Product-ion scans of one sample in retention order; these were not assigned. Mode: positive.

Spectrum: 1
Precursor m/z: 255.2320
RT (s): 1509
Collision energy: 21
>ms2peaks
53.968 : 238 / 59.012 : 228 / 150.103 : 234 / 158.913 : 283 / 194.009 : 1000 /
215.157 : 275 / 255.232 : 643
$$$$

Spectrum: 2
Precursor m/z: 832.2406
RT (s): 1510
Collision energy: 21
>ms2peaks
103.104 : 52 / 115.070 : 43 / 149.045 : 49 / 154.169 : 44 / 174.142 : 44 /
221.084 : 92 / 239.095 : 112 / 281.051 : 100 / 294.278 : 49 / 299.062 : 181 /
355.070 : 525 / 359.030 : 81 / 374.881 : 57 / 429.089 : 67 / 543.873 : 47 /
832.239 : 1000
$$$$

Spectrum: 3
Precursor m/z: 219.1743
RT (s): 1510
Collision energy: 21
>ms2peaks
81.962 : 54 / 203.085 : 342 / 219.174 : 1000
$$$$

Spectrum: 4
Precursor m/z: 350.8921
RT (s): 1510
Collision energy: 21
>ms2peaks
58.953 : 810 / 90.977 : 1000 / 118.904 : 848 / 162.115 : 788 / 210.184 : 879 /
313.081 : 854
$$$$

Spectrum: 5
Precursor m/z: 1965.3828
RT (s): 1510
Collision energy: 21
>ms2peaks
170.963 : 194 / 176.322 : 208 / 203.086 : 1000 / 215.589 : 221 / 283.220 : 300 /
339.081 : 228 / 339.110 : 205 / 437.952 : 205 / 495.583 : 213 / 937.475 : 212
$$$$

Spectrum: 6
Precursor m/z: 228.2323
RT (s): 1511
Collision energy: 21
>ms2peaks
77.024 : 53 / 78.089 : 63 / 117.965 : 53 / 144.042 : 57 / 156.106 : 60 /
195.002 : 63 / 228.232 : 1000
$$$$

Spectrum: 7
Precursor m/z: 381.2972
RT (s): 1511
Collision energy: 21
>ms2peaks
57.992 : 186 / 58.017 : 175 / 93.980 : 170 / 118.966 : 165 / 156.195 : 171 /
203.085 : 1000 / 321.184 : 178
$$$$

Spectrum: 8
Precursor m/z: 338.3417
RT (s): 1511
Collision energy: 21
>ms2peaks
69.072 : 141 / 71.978 : 135 / 116.939 : 160 / 136.833 : 159 / 201.048 : 158 /
203.085 : 806 / 240.791 : 157 / 258.006 : 145 / 262.311 : 158 / 338.342 : 1000
$$$$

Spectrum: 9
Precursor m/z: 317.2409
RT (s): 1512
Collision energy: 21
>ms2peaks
63.948 : 277 / 73.874 : 327 / 87.880 : 279 / 102.128 : 1000 / 156.139 : 292 /
183.126 : 264 / 202.090 : 485 / 258.089 : 265
$$$$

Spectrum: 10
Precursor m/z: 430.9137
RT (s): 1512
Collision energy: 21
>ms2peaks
98.984 : 147 / 158.964 : 393 / 203.085 : 1000 / 303.287 : 143
$$$$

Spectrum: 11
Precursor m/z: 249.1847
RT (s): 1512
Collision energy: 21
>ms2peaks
53.946 : 176 / 107.994 : 166 / 249.184 : 1000
$$$$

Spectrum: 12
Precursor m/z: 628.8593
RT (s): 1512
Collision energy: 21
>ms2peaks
77.033 : 1000 / 105.039 : 843 / 110.984 : 807 / 135.847 : 939 / 296.880 : 924 /
491.332 : 986
$$$$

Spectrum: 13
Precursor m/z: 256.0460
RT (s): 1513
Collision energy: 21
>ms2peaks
51.943 : 82 / 132.919 : 105 / 194.009 : 578 / 242.750 : 94 / 256.046 : 1000
$$$$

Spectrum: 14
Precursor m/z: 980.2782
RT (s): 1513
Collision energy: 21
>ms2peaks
408.915 : 486 / 453.501 : 479 / 478.582 : 451 / 525.452 : 542 / 629.874 : 507 /
641.068 : 514 / 980.273 : 1000
$$$$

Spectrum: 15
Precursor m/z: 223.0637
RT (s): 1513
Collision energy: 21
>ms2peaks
63.923 : 146 / 77.903 : 163 / 111.089 : 178 / 149.024 : 353 / 167.866 : 186 /
223.064 : 1000
$$$$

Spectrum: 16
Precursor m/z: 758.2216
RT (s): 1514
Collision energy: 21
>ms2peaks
91.057 : 23 / 133.979 : 26 / 149.045 : 69 / 167.056 : 82 / 221.084 : 51 /
225.043 : 49 / 239.095 : 78 / 281.051 : 117 / 299.062 : 303 / 341.020 : 46 /
341.992 : 22 / 355.069 : 123 / 359.028 : 175 / 415.036 : 105 / 429.089 : 140 /
475.005 : 23 / 503.107 : 93 / 758.222 : 1000
$$$$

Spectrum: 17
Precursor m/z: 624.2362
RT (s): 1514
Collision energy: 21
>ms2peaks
80.098 : 305 / 150.158 : 281 / 221.085 : 484 / 239.095 : 498 / 244.164 : 314 /
295.105 : 509 / 569.463 : 280 / 624.234 : 1000
$$$$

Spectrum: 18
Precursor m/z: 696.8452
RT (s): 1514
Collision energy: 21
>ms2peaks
75.950 : 938 / 279.154 : 1000 / 368.358 : 913 / 395.730 : 850 / 474.377 : 849
$$$$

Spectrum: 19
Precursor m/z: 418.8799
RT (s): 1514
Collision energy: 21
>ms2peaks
77.044 : 887 / 79.046 : 898 / 174.106 : 997 / 198.991 : 1000 / 290.147 : 933
$$$$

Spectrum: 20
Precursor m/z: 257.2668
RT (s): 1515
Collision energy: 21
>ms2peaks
126.898 : 86 / 149.837 : 73 / 172.897 : 72 / 257.267 : 1000
$$$$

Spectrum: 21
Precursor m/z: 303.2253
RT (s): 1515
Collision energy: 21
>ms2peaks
60.898 : 420 / 102.128 : 1000 / 233.814 : 519 / 234.020 : 394 / 287.199 : 491
$$$$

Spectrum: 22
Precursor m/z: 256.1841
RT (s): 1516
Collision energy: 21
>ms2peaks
103.104 : 15 / 147.840 : 15 / 167.995 : 16 / 194.009 : 122 / 203.085 : 91 /
256.184 : 1000
$$$$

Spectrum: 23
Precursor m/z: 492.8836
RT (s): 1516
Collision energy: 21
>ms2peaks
74.095 : 200 / 78.034 : 169 / 102.128 : 1000 / 105.940 : 175 / 153.962 : 168 /
158.964 : 625 / 308.081 : 181 / 492.883 : 406
$$$$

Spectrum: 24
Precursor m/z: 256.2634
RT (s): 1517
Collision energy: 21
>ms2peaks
52.044 : 11 / 133.896 : 13 / 172.090 : 11 / 194.010 : 115 / 203.085 : 83 /
237.929 : 12 / 256.263 : 1000
$$$$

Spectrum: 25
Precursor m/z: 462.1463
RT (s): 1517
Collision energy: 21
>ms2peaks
90.057 : 229 / 122.981 : 188 / 127.137 : 179 / 202.077 : 1000 / 203.084 : 207 /
259.755 : 187 / 286.981 : 214 / 365.137 : 207
$$$$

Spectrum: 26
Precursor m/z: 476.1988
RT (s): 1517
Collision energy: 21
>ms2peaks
77.892 : 133 / 109.122 : 127 / 202.078 : 1000 / 203.084 : 143 / 247.756 : 148 /
261.806 : 142
$$$$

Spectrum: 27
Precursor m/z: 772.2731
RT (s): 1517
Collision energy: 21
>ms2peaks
102.069 : 139 / 122.976 : 141 / 202.078 : 1000 / 316.789 : 142 / 327.026 : 135 /
409.187 : 139 / 772.273 : 225
$$$$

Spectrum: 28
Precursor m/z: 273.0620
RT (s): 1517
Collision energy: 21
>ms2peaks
50.055 : 193 / 52.941 : 156 / 94.998 : 171 / 200.201 : 163 / 202.078 : 1000 /
206.243 : 182 / 226.009 : 168
$$$$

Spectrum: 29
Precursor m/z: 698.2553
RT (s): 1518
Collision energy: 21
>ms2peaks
86.921 : 136 / 118.137 : 113 / 131.022 : 133 / 202.077 : 646 / 216.802 : 123 /
221.084 : 189 / 225.043 : 205 / 239.095 : 310 / 261.875 : 119 / 295.104 : 321 /
299.062 : 160 / 369.122 : 199 / 603.403 : 139 / 663.482 : 119 / 698.254 : 1000
$$$$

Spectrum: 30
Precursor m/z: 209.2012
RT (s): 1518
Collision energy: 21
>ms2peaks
56.959 : 21 / 56.985 : 22 / 56.987 : 17 / 79.996 : 19 / 120.863 : 17 /
121.095 : 17 / 149.023 : 30 / 202.078 : 108 / 209.201 : 1000
$$$$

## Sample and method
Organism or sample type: Homo sapiens; human cytomegalovirus
Instrument: Thermo Orbitrap Exploris 240
Dose: 100 ug/mL
Material: cultured primary fibroblast cells
Strain: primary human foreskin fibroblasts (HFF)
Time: 72 hours post infection
Treatment: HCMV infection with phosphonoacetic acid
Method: positive mode, reversed phase C18
Dataset: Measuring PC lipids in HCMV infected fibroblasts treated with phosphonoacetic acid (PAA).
